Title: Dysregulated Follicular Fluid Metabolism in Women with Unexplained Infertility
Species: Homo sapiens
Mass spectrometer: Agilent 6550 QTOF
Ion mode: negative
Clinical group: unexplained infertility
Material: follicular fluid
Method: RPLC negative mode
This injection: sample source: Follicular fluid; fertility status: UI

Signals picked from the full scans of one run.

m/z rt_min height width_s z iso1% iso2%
173.8406 5.64 8.1e2 120 - - -
196.9855 5.64 6.4e2 5 - - -
310.1713 5.64 6.0e2 53 - - -
186.9963 5.64 5.6e2 5 - - -
134.0717 5.64 4.5e2 21 - - -
541.2117 5.64 3.5e2 21 - - -
397.1676 5.64 3.0e2 14 - - -
280.9893 5.66 1.6e3 75 - - -
338.9961 5.66 1.5e3 55 - - -
252.9909 5.66 1.3e3 45 - - -
354.9944 5.66 1.2e3 10 - - -
135.8931 5.66 1.2e3 110 - - -
218.9910 5.66 1.1e3 14 - - -
276.9900 5.66 9.8e2 62 - - -
233.0020 5.66 6.1e2 16 - - -
382.1384 5.66 5.6e2 7 - - -
257.9234 5.66 5.2e2 17 - - -
535.0096 5.66 5.2e2 19 - - -
565.0157 5.66 3.9e2 9 - - -
284.9960 5.67 1.2e3 30 - - -
483.0038 5.67 1.1e3 26 - - -
451.0047 5.67 1.1e3 19 - - -
142.9483 5.67 7.0e2 41 - - -
332.9184 5.67 6.7e2 10 - - -
212.9708 5.67 6.4e2 10 - - -
239.0142 5.67 4.9e2 15 - - -
491.2572 5.67 4.9e2 12 - - -
326.9925 5.69 1.4e3 19 - - -
471.0066 5.69 1.2e3 37 - - -
272.9947 5.69 9.9e2 25 - - -
270.9858 5.69 9.8e2 26 - - -
214.9949 5.69 8.5e2 34 - - -
352.1289 5.69 7.6e2 47 - - -
509.0115 5.69 6.4e2 17 - - -
213.0194 5.69 5.2e2 27 - - -
607.0221 5.69 4.0e2 8 - - -
331.1509 5.69 4.0e2 17 - - -
281.0602 5.71 1.7e3 77 - - -
164.9920 5.71 7.8e2 55 - - -
188.9963 5.71 6.7e2 22 - - -
141.8683 5.71 6.4e2 18 - - -
340.9974 5.74 1.6e3 15 - - -
433.0029 5.74 1.3e3 46 - - -
465.0068 5.74 1.2e3 11 - - -
360.9969 5.74 1.1e3 13 - - -
420.9996 5.74 1.1e3 47 - - -
260.9936 5.74 1.1e3 51 - - -
270.9801 5.74 1.0e3 14 - - -
258.9815 5.74 9.4e2 9 - - -
249.1833 5.74 7.6e2 18 - - -
168.9480 5.74 5.8e2 56 - - -
557.0204 5.74 5.3e2 19 - - -
316.9839 5.78 2.4e3 47 - - -
370.9945 5.78 1.4e3 24 - - -
246.9972 5.78 1.3e3 53 - - -
431.1448 5.78 1.3e3 30 - - -
284.9920 5.78 1.0e3 74 - - -
433.1432 5.78 6.4e2 21 - - -
312.9095 5.78 5.9e2 23 - - -
585.0045 5.78 5.2e2 14 - - -
555.0237 5.78 4.1e2 13 - - -
253.8250 5.78 3.1e2 12 - - -
378.9977 5.80 1.6e3 35 - - -
294.9847 5.80 1.1e3 63 - - -
511.0019 5.80 8.9e2 12 - - -
193.1583 5.80 8.0e2 30 - - -
219.0043 5.80 7.2e2 17 - - -
479.2254 5.80 7.0e2 24 - - -
314.8791 5.80 5.5e2 50 - - -
204.8240 5.80 5.2e2 31 - - -
206.9852 5.80 4.8e2 6 - - -
217.8463 5.80 3.8e2 14 - - -
202.9244 5.80 3.3e2 10 - - -
221.1190 5.80 2.9e2 9 - - -
294.1757 5.81 1.6e3 22 - - -
131.8886 5.81 1.4e3 225 - - -
272.9920 5.81 1.2e3 16 - - -
222.9983 5.81 8.8e2 52 - - -
577.0103 5.81 5.2e2 13 - - -
569.0186 5.81 5.1e2 17 - - -
264.7782 5.81 4.3e2 14 - - -
300.9917 5.85 1.3e3 28 - - -
276.9906 5.85 1.2e3 39 - - -
451.0379 5.85 1.1e3 12 - - -
458.9970 5.85 9.8e2 12 - - -
503.0072 5.85 8.9e2 36 - - -
238.9918 5.85 7.7e2 12 - - -
329.1523 5.85 6.7e2 27 - - -
189.8681 5.85 3.2e2 18 - - -
366.9967 5.87 1.3e3 30 - - -
438.9969 5.87 1.2e3 27 - - -
477.0085 5.87 1.0e3 14 - - -
174.9995 5.87 5.4e2 28 - - -
192.9318 5.87 4.1e2 11 - - -
381.1816 5.88 1.9e3 24 - - -
381.1377 5.88 1.7e3 40 - - -
385.1688 5.88 9.2e2 16 - - -
280.9931 5.90 1.5e3 12 - - -
328.9908 5.90 1.3e3 46 - - -
154.9911 5.90 9.1e2 67 - - -
208.9024 5.90 4.2e2 21 - - -
358.9920 5.95 1.7e3 41 - - -
398.9984 5.95 1.5e3 64 - - -
429.0010 5.95 1.2e3 41 - - -
244.9854 5.95 1.0e3 27 - - -
515.0177 5.95 9.2e2 14 - - -
230.8617 5.95 7.4e2 64 - - -
526.2201 5.98 8.9e2 24 - - -
208.9845 5.98 8.9e2 22 - - -
279.1576 5.98 8.0e2 53 - - -
485.0662 5.98 5.4e2 16 - - -
178.8322 5.98 5.0e2 35 - - -
583.0136 5.98 4.9e2 12 - - -
165.0160 5.98 4.2e2 14 - - -
324.9911 5.99 1.9e3 63 - - -
785.4710 5.99 1.8e3 16 1 55 49
192.8907 5.99 1.3e3 128 - - -
463.0016 5.99 1.2e3 26 - - -
348.2245 5.99 1.2e3 31 - - -
547.1958 5.99 1.1e3 15 1 46 76
531.0158 5.99 8.3e2 17 - - -
567.0207 5.99 6.3e2 16 - - -
142.9456 5.99 5.8e2 7 - - -
226.8669 6.01 1.6e3 93 - - -
547.2001 6.01 1.5e3 20 1 34 57
410.9984 6.01 1.3e3 11 - - -
447.0015 6.01 1.3e3 28 - - -
527.2158 6.01 1.3e3 22 - - -
405.0032 6.01 1.2e3 36 - - -
513.0116 6.01 1.1e3 25 - - -
497.0078 6.01 1.0e3 38 - - -
349.1085 6.01 8.7e2 28 - - -
186.9956 6.01 7.9e2 30 - - -
236.8920 6.01 4.4e2 10 - - -
260.7853 6.01 3.0e2 11 - - -
366.9904 6.04 1.3e3 6 - - -
511.0103 6.04 1.0e3 45 - - -
383.1828 6.04 9.4e2 17 - - -
257.0023 6.04 7.3e2 24 - - -
384.1551 6.04 5.9e2 14 - - -
468.1965 6.04 4.5e2 11 - - -
200.9215 6.04 3.9e2 11 - - -
605.1600 6.04 3.3e2 8 - - -
525.2169 6.06 2.5e3 20 - - -
487.0097 6.06 1.5e3 30 - - -
308.9950 6.06 1.3e3 33 - - -
445.0024 6.06 1.2e3 13 - - -
115.9194 6.06 9.9e2 69 - - -
499.0037 6.06 9.8e2 45 - - -
176.9962 6.06 6.5e2 43 - - -
270.9100 6.06 5.8e2 13 - - -
205.8382 6.06 5.8e2 16 - - -
432.2193 6.06 5.7e2 16 - - -
178.8816 6.06 5.1e2 7 - - -
597.0138 6.06 4.6e2 19 - - -
332.9850 6.08 1.4e3 19 - - -
501.0117 6.08 1.2e3 26 - - -
439.0031 6.08 1.2e3 14 - - -
517.0085 6.08 9.5e2 30 - - -
507.0011 6.08 8.7e2 13 - - -
539.0125 6.08 8.7e2 28 - - -
171.1380 6.08 6.4e2 13 - - -
207.0048 6.08 5.8e2 9 - - -
601.0196 6.08 5.5e2 15 - - -
202.9212 6.08 5.1e2 28 - - -
158.9878 6.08 4.6e2 6 - - -
390.2385 6.08 3.8e2 15 - - -
292.9854 6.09 1.7e3 79 - - -
220.9843 6.09 1.5e3 51 - - -
286.9909 6.09 1.4e3 12 - - -
483.0725 6.09 1.0e3 45 - - -
266.1006 6.09 9.1e2 45 - - -
250.9940 6.09 8.8e2 54 - - -
164.9957 6.09 8.4e2 21 - - -
196.9831 6.09 8.3e2 45 - - -
312.8817 6.09 6.5e2 20 - - -
561.0115 6.14 7.4e2 14 - - -
210.9934 6.14 6.8e2 12 - - -
360.9916 6.18 1.5e3 20 - - -
479.0093 6.18 1.3e3 50 - - -
515.0071 6.18 1.2e3 22 - - -
288.9929 6.18 1.1e3 36 - - -
194.8932 6.18 1.0e3 52 - - -
277.1800 6.18 5.1e2 31 - - -
436.0047 6.18 5.1e2 31 - - -
462.0840 6.18 5.1e2 9 - - -
190.0138 6.18 3.9e2 8 - - -
413.2086 6.19 2.3e3 8 - - -
495.0069 6.19 1.2e3 51 - - -
595.0149 6.19 5.7e2 9 - - -
161.0032 6.19 5.6e2 16 - - -
611.0183 6.19 5.0e2 12 - - -
173.0024 6.19 4.3e2 12 - - -
300.9947 6.21 1.7e3 25 - - -
150.8599 6.21 1.2e3 16 - - -
288.9886 6.21 9.7e2 24 - - -
437.1339 6.21 6.5e2 10 - - -
745.4279 6.21 4.6e2 7 - - -
451.0029 6.24 1.8e3 43 - - -
280.9911 6.24 1.7e3 47 - - -
